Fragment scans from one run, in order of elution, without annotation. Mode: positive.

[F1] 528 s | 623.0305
158.9658/5
226.9527/5
289.9423/8
331.9529/10
351.9553/7
353.1915/5
353.9484/6
373.9630/7
391.9743/7
393.9711/17
395.9612/6
413.9706/12
415.9736/12
455.9816/14
457.9780/9
475.9950/21
477.9303/8
477.9906/38
478.9900/5
540.0050/100
541.0167/11
541.9996/5
558.0128/24
619.4614/12
620.4514/16
621.3342/8
621.4308/43
623.0298/73

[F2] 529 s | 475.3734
132.9928/2
135.0025/2
182.9081/1
200.9492/1
219.1341/15
220.1380/2
261.2319/1
267.0381/1
405.3233/1
472.3142/1
472.4842/2
473.3171/1
473.3927/4
473.4882/2
475.3763/100

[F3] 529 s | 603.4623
135.0002/4
190.1403/3
209.0837/4
211.0934/4
216.9202/3
225.1144/4
251.1616/2
253.1056/4
267.1149/3
281.1427/2
293.2128/5
305.2133/5
321.1964/4
321.2397/11
333.1955/3
333.2336/4
337.2078/4
338.1810/4
349.1963/4
349.2326/7
376.3029/3
450.3495/2
473.4030/3
533.4195/9
534.4198/5
535.4134/5
601.4601/15
603.4603/100

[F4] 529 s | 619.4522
125.9947/13
225.1068/5
270.9809/6
289.9402/10
331.9528/16
351.9675/5
353.1759/5
353.1969/8
365.1962/9
393.9696/27
394.9644/7
413.9771/19
415.9754/12
447.3514/5
455.9882/22
457.9859/7
475.9964/17
477.9335/6
477.9867/38
478.9777/6
494.0104/10
540.0085/100
541.0132/9
558.0137/38
560.2607/6
617.3764/7
617.4764/50
619.4586/100

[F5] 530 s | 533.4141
135.0078/2
183.0648/2
197.0792/2
200.9502/1
211.0515/1
211.0913/2
225.1087/1
226.9516/1
237.1381/1
239.1173/1
265.1785/3
267.1751/1
293.1664/2
293.2068/7
294.2134/3
305.2092/1
306.2090/1
321.1691/1
321.2030/1
321.2385/1
363.2824/1
473.3938/1
495.3134/1
495.3839/2
531.3398/1
531.3999/4
531.4363/5
533.4128/100

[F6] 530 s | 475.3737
109.0980/2
135.0081/3
149.1330/3
180.1362/3
184.8953/3
205.1934/3
207.0997/2
219.1381/10
220.1297/3
472.4845/13
473.3574/5
473.4022/5
473.4883/11
475.3745/100

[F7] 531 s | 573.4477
98.1068/5
147.0304/5
184.8926/6
195.0602/5
200.9360/8
205.1223/5
211.0569/8
223.0862/5
267.0713/5
279.1956/8
293.1604/6
307.1797/9
319.1889/13
321.1920/8
344.3237/6
359.2655/6
377.1344/5
435.3316/14
436.3513/10
503.4088/6
505.3920/15
506.4020/5
507.3617/5
507.4087/6
534.4197/5
571.4359/9
571.4805/6
573.4491/100

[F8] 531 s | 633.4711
195.0626/4
211.0949/5
225.1074/5
226.9466/13
239.1273/7
274.2335/3
294.9259/3
333.2234/3
339.1713/3
351.2119/4
361.2591/4
362.9186/4
365.2288/7
367.2106/7
379.2300/4
381.2224/5
391.2747/4
394.8330/4
405.2990/3
436.3405/4
445.3610/4
447.3237/6
465.3188/5
491.3720/4
519.4540/3
630.4860/11
631.4903/36
633.4698/100

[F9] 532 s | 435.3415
107.0893/2
136.0118/2
163.1446/2
179.1059/5
180.0849/2
184.8874/6
191.1896/2
201.0542/2
252.8797/4
321.1497/2
331.2446/2
374.3434/2
432.4356/3
433.3624/16
433.4287/3
435.3413/100

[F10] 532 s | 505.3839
109.1025/3
153.0600/3
155.0334/19
162.0529/3
175.0455/3
181.0813/4
184.8903/7
195.0986/8
215.1079/3
220.1421/3
237.1122/3
249.1413/12
251.1555/9
252.8727/7
294.1931/3
349.2693/3
359.2165/3
378.2744/3
403.3020/3
405.3092/3
417.3837/3
435.3406/8
436.3393/3
446.3269/4
470.4348/4
503.3351/7
503.4058/24
505.3833/100

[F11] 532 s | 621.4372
167.9967/5
248.9816/7
269.9420/5
289.9431/7
290.9337/6
291.9398/7
331.9471/14
349.9674/5
351.9620/11
352.9471/5
353.1789/7
365.1932/25
393.9643/23
395.9665/7
413.9694/16
415.9695/14
455.9895/20
457.9333/5
475.9944/22
477.9916/34
493.9895/5
540.0079/94
541.0024/14
558.0181/28
602.0074/5
618.4840/13
619.4532/63
621.4349/100

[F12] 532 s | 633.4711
158.9664/6
184.8879/4
225.1116/6
226.9469/7
253.1183/4
291.1953/4
293.2048/9
335.2224/4
349.2727/5
353.2041/6
361.2847/6
363.2358/4
365.2318/14
366.2385/5
419.3087/5
433.2790/4
433.3404/9
445.3634/4
459.3865/4
465.3079/5
507.3593/4
533.4096/4
559.4196/4
563.4150/4
569.3869/4
631.3284/5
631.4925/57
633.4648/100

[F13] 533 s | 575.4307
134.9868/4
155.0348/4
164.9247/4
195.0658/7
209.0794/5
211.0527/10
213.0788/4
223.1078/5
225.0873/5
225.1082/5
239.0981/5
281.1748/4
293.2108/5
294.2039/4
305.1961/5
307.1702/4
316.1950/4
317.2136/5
319.1876/7
319.2275/5
321.1612/4
321.2006/27
323.2507/4
498.4122/4
507.3570/6
572.3713/4
573.4450/34
575.4310/100

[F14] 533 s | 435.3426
182.8985/5
184.8887/25
252.8887/6
417.3753/5
432.3829/5
432.4146/7
433.2530/9
433.2961/20
433.3628/79
433.4211/13
435.3443/100

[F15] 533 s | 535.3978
169.0499/3
183.0623/7
195.0893/2
197.0818/3
211.0962/5
225.1065/5
277.1773/2
279.1642/3
279.1853/3
281.1708/2
293.2050/7
294.2094/2
295.2134/2
305.2054/6
307.2227/2
319.2227/2
351.2450/2
363.2301/2
363.2689/2
377.2488/3
417.3320/3
433.3185/2
475.3431/2
495.3739/2
532.4288/5
533.3324/8
533.4167/72
535.3961/100

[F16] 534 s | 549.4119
137.1451/3
145.0319/10
158.9704/3
177.0560/16
178.0609/4
181.0494/2
183.0595/4
211.0933/5
225.1113/8
226.9504/2
239.1264/4
281.1714/28
282.1721/2
291.1934/8
292.2016/3
293.2083/5
295.1238/3
295.1843/4
296.1990/3
313.1729/2
335.2221/2
489.4042/5
546.3698/3
546.4012/3
546.4322/5
547.3257/3
547.4349/26
549.4141/100

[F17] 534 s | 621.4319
223.0961/9
246.9178/7
289.9400/15
290.9230/7
329.9613/11
331.9571/11
351.9550/13
353.9606/8
365.1922/13
391.9771/6
393.9554/22
395.9292/7
413.9799/14
415.9685/20
455.9844/22
457.9865/8
461.3546/8
475.9923/25
477.9906/58
496.0058/6
539.9368/20
540.0059/100
541.0067/12
558.0137/31
559.0167/8
618.4835/17
619.4553/78
621.4381/67

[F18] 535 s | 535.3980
134.9986/2
149.1353/2
169.0526/2
183.0623/8
184.8909/3
197.0779/5
198.0708/2
209.1235/2
211.0906/5
225.1084/4
226.1102/2
253.1449/3
265.1411/3
265.1789/2
279.1627/3
279.1929/2
291.1900/2
293.1382/2
293.2068/4
295.1761/2
305.2047/3
307.2057/3
321.2448/2
460.3917/2
473.4016/3
532.4311/6
533.4153/86
535.3981/100

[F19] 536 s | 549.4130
123.0494/3
145.0276/3
158.9590/3
177.0576/3
197.0853/4
211.0931/7
212.0900/2
216.9255/5
225.1102/5
239.1151/3
253.1197/3
253.1419/6
261.1963/2
267.1522/2
281.1693/30
282.1783/5
291.1895/5
293.2029/9
294.2122/6
295.1626/2
295.2217/2
307.2268/2
405.2650/2
419.3004/2
487.3755/2
546.4309/6
547.4366/44
549.4156/100

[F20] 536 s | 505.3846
125.1245/4
135.0046/4
139.0406/6
155.0315/5
155.0604/6
167.0705/7
181.0600/6
181.0858/6
184.8856/15
185.8902/7
195.1026/8
205.2037/5
207.0989/5
231.2512/5
239.0862/4
265.1728/5
293.1996/5
333.2328/4
349.2578/5
351.2694/4
377.2958/4
405.3380/5
435.3492/5
436.3452/7
503.3514/12
503.3876/14
503.4175/18
505.3806/100

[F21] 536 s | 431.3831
158.9668/22
162.0553/5
184.8931/13
198.9928/4
312.2764/6
374.2051/5
375.3288/6
401.3229/11
402.3484/5
414.3875/6
415.4344/5
429.2975/8
431.3830/100

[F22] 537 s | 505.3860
118.9931/7
142.9314/8
153.0485/6
155.0309/7
167.0460/7
169.0561/6
181.0700/9
184.8922/27
195.0921/9
225.0794/6
239.1332/7
249.1403/14
252.8789/16
395.2532/6
473.3853/6
502.3785/6
503.2914/9
503.3736/12
503.4091/33
505.3835/100

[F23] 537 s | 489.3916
132.9917/2
158.9549/2
181.0865/2
184.8698/2
184.8895/4
216.9219/4
226.9500/2
233.1150/4
233.1523/38
234.1579/6
468.4605/2
487.1846/2
487.3568/3
487.4128/7
489.3881/100

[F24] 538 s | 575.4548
128.9495/10
152.1566/10
171.0293/11
175.9634/10
178.0215/13
195.0636/24
211.0389/15
211.0831/17
225.0397/10
225.0786/12
225.1085/17
275.9326/10
293.2086/26
305.2050/10
316.2898/10
317.2027/15
318.1958/11
319.1769/17
321.1903/20
321.2433/17
369.8023/10
433.3258/11
433.3972/11
556.4337/10
572.5417/10
573.3135/12
573.3677/29
573.4479/100

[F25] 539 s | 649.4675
109.1054/5
128.9010/5
136.0070/5
163.1166/4
184.0740/5
193.1251/4
207.1560/4
223.1297/5
226.9494/9
242.8582/4
253.1337/5
281.1389/5
307.8345/4
353.1947/10
367.2108/5
381.2345/7
386.3040/8
447.3503/5
449.3616/7
475.4116/4
494.3018/4
519.3812/4
531.4328/4
646.4989/17
647.3532/4
647.3987/15
647.4861/100
649.4589/59

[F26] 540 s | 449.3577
123.1201/1
142.9407/1
148.0591/2
148.9421/1
167.1432/1
193.0884/2
193.1207/5
194.1216/2
216.9183/1
217.1433/2
279.2249/2
387.3479/2
391.2023/1
429.4198/2
447.2790/1
447.3152/2
447.3763/12
449.3580/100

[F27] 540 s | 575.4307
105.0384/12
133.0982/15
158.9696/15
171.0953/13
184.8909/15
195.0480/16
200.9541/47
209.0826/14
211.0596/36
211.0954/28
213.0728/15
216.9275/15
225.1174/12
232.9737/12
239.0896/16
293.2068/28
319.1772/23
319.2271/16
321.2099/28
321.2322/31
365.2713/12
449.3362/14
449.3592/18
450.3627/13
533.4177/12
573.3958/55
573.4396/100
573.5326/17

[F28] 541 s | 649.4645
127.0021/5
158.9673/6
211.0905/8
216.9193/10
283.1138/6
293.2040/7
307.2552/5
315.2962/6
353.1876/8
354.2077/7
380.2369/5
381.2212/9
382.2518/6
391.2569/7
405.2160/6
421.2910/6
446.3687/8
449.3619/10
479.3310/5
505.3408/6
511.3487/7
589.4333/5
590.3547/5
611.4572/6
646.5208/15
647.3324/7
647.4879/100
649.4697/97

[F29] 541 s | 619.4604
125.9923/9
181.0832/9
239.0920/9
245.9302/7
253.1115/14
287.9534/8
291.9358/8
321.2000/9
331.9583/14
333.9448/10
351.9605/15
365.1912/13
393.9629/26
413.9787/19
415.9800/21
449.3608/12
455.9860/25
475.9946/32
477.9867/59
478.9747/9
485.3882/7
540.0061/100
541.0161/9
549.4111/14
558.0186/48
602.0355/9
617.4828/70
619.4552/92

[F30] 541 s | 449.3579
123.1214/2
175.0449/2
176.0666/3
184.8824/2
193.1199/7
275.2496/3
291.2341/2
446.3642/2
447.2565/2
447.3030/5
447.3840/17
449.3573/100

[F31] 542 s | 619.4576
147.0430/5
223.1020/5
245.9346/6
248.9282/6
253.1058/5
285.9482/5
287.9650/7
331.9622/6
351.9544/16
352.9401/8
353.9430/8
371.9799/7
393.9711/21
395.9656/12
413.9706/13
415.9700/13
449.3568/6
455.9908/19
457.9761/6
475.9969/20
477.9859/30
485.3432/6
540.0079/100
549.4306/7
550.4164/7
558.0145/45
617.4689/54
619.4562/81

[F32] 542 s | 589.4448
158.9656/6
184.8947/20
195.0616/8
197.0679/6
211.0573/22
216.9186/7
217.1169/6
223.0973/8
225.0799/22
226.9548/9
239.0797/6
252.8730/6
265.1462/8
277.1823/9
293.1907/6
295.1813/9
417.2940/8
449.3624/7
519.4111/7
520.3995/6
521.3670/7
521.4085/10
522.4575/6
533.4195/6
546.4924/6
586.5434/7
587.4564/90
589.4381/100

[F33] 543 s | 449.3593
95.0890/4
121.1035/6
122.1033/7
167.1449/6
176.0606/5
184.8789/6
224.1587/3
280.2313/4
406.3076/3
416.3325/4
428.3773/4
447.3811/84
449.3602/100

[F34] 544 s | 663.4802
118.9564/4
158.9619/14
183.0669/4
184.8915/7
190.9254/5
211.0950/7
217.9705/4
223.0605/5
225.1219/6
226.9511/17
239.1153/4
255.0773/4
348.2575/4
350.8129/4
375.3133/5
395.2308/8
420.3301/4
447.3430/7
457.3617/4
461.3583/6
476.3564/4
545.4354/6
576.4128/5
597.4128/6
599.4633/4
660.5106/12
661.4947/34
663.4800/100

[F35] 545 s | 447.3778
95.0898/3
109.1075/3
111.1211/3
119.0744/3
128.9559/3
133.0768/3
175.0391/3
176.0759/3
184.8913/3
191.1467/7
359.0242/3
415.3708/6
444.4362/3
445.2578/4
445.3973/15
447.3794/100

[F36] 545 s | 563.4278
158.9665/4
190.9212/1
211.0920/4
225.0610/1
225.0848/1
225.1117/4
226.9532/3
253.1388/1
267.1584/5
281.1681/2
293.2053/15
294.2095/3
295.1897/26
296.1992/3
307.2185/2
349.2166/1
403.3174/2
419.3110/2
431.3367/2
502.3836/1
503.4209/1
560.2649/2
560.4327/3
561.2370/2
561.2821/1
561.3383/3
561.4481/31
563.4249/100

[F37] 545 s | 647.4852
102.0670/3
119.0928/6
158.9709/3
197.0793/4
226.9431/5
293.2025/15
305.2209/4
311.1251/3
359.3116/3
367.1376/3
375.2807/4
377.2080/4
377.2569/6
379.2345/3
379.2703/4
381.2306/3
393.2091/5
447.3509/4
477.3653/3
501.4008/3
513.3879/4
517.4233/4
585.4614/3
644.4718/4
644.5222/7
645.3983/5
645.5007/50
647.4833/100

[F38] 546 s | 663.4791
149.0192/5
158.9665/12
200.9501/13
203.1857/6
216.9181/6
217.2087/5
226.9517/23
235.2058/6
260.9422/6
281.1290/7
311.2808/7
325.1621/7
336.2847/5
363.2123/5
366.2354/9
389.3099/8
395.2370/8
457.3618/6
460.9047/8
503.3958/8
545.4493/7
602.4954/5
603.3660/6
660.4642/13
660.5235/11
661.3401/6
661.5039/100
663.4843/91

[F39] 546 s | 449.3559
149.1342/8
158.9587/8
160.9456/8
161.1426/7
176.0526/5
176.0784/6
193.1011/6
193.1224/7
275.2358/6
305.2587/5
434.3376/5
447.3812/67
449.3536/100

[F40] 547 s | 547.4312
141.0140/1
155.0332/3
169.0471/6
181.0829/2
183.0628/5
197.0803/3
209.1116/2
211.0900/3
225.1042/2
237.1366/1
239.1268/2
251.1550/1
279.1892/2
289.1948/1
289.2234/3
290.2154/2
291.1891/11
292.2033/2
293.1750/3
293.2048/6
305.2099/2
321.2454/2
347.2458/2
349.2598/2
403.3185/1
545.3202/2
545.4260/22
547.4303/100

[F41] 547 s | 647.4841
197.0845/6
225.1112/6
226.9525/4
248.1149/4
251.1214/5
252.8728/4
293.2115/16
297.1367/4
327.9707/4
337.1921/4
337.2274/4
365.2061/4
375.2835/4
393.1644/4
393.2041/7
445.3592/5
446.3254/4
447.3719/6
465.2011/4
513.3226/4
513.3481/5
513.3935/4
514.3895/5
587.4521/4
644.5154/4
645.4382/17
645.5017/50
647.4880/100

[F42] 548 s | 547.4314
158.9615/1
169.0183/1
169.0455/3
181.0720/3
183.0647/3
194.0470/1
195.1005/3
197.0805/2
216.9207/1
223.1359/2
225.1152/2
226.1154/2
251.1553/1
279.1091/1
279.1619/1
289.2166/3
291.1911/11
292.1984/4
293.1546/2
293.2073/5
298.3471/2
305.1990/1
377.3010/2
407.2762/2
487.4029/1
545.3424/3
545.4394/21
547.4323/100

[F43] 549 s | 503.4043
109.0642/2
176.0189/2
184.8883/5
195.1018/2
211.0562/4
243.1481/2
247.1667/14
248.1685/2
252.8765/5
261.1838/3
331.2325/2
402.3442/2
437.2803/2
444.3921/2
501.3516/4
501.4261/4
503.4046/100

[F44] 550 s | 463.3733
135.0037/3
151.0402/2
158.9628/6
160.9580/2
200.9158/2
200.9530/3
207.1376/5
208.1373/5
221.1137/3
226.9629/2
348.0850/2
402.3402/3
461.2637/2
461.3033/4
461.3927/11
463.3710/100

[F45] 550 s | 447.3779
123.1011/5
184.8907/6
331.2224/5
387.3781/7
388.3683/6
389.3515/5
415.3615/6
429.4070/9
445.2965/7
445.4007/25
447.3810/100

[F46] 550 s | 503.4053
135.0059/5
184.8905/12
219.1079/3
219.1387/8
247.1591/5
248.1747/4
249.1474/3
252.8736/5
253.8817/3
501.3730/5
501.4323/6
503.4071/100

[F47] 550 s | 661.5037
211.0829/3
225.1161/2
267.1428/3
293.2047/9
297.1308/3
305.1695/3
353.1841/3
367.2102/5
377.2779/3
391.2838/12
392.2870/2
394.2707/3
395.2318/5
419.2962/2
447.2975/2
461.3612/2
475.3675/4
477.2030/2
503.4272/2
504.4104/2
534.4150/3
545.4365/3
601.4450/2
603.4753/3
658.4183/3
659.3626/3
659.5193/50
661.5000/100

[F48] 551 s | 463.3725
109.0992/4
158.9595/4
207.1234/4
226.9510/5
256.9662/3
265.1798/3
279.1796/3
279.2118/3
429.3832/4
443.4180/4
460.3868/4
461.4009/12
463.3699/100

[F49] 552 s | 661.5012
164.9226/3
209.0747/3
226.9520/2
239.1165/2
265.1516/2
267.1624/2
293.2029/14
311.1428/3
323.1523/2
325.1597/2
337.1884/2
351.2142/2
365.2184/2
389.3007/4
391.2820/11
392.2896/4
395.2406/3
405.2567/3
407.2157/3
449.3198/3
508.3245/2
517.4292/3
525.3928/2
547.4205/4
658.5172/3
659.3459/4
659.5221/37
661.5001/100

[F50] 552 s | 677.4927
142.9418/4
158.9693/4
169.9845/4
197.0756/4
200.9444/13
211.0954/4
225.1012/7
226.9588/5
239.1298/5
267.1678/5
270.9646/7
281.1752/4
344.2421/4
377.2726/4
407.2750/6
409.2561/8
419.3147/4
422.2664/4
447.3343/4
475.3810/6
489.3832/4
507.4310/5
519.3915/4
549.4527/4
615.4462/4
674.5308/16
675.5190/44
677.4964/100

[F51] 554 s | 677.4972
135.0007/7
158.9697/12
200.9503/26
226.9584/11
253.1480/8
270.9844/10
336.9344/12
339.1372/5
377.2633/6
405.2682/8
405.3017/8
409.2500/8
437.2918/5
471.3897/6
489.3911/8
505.3690/6
543.4266/9
563.4374/5
575.4208/6
617.4911/6
674.4649/6
674.5035/9
674.5609/7
675.3640/10
675.4587/31
675.5161/80
675.6402/6
677.4926/100

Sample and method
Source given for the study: animalia
MS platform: maXis
Preparation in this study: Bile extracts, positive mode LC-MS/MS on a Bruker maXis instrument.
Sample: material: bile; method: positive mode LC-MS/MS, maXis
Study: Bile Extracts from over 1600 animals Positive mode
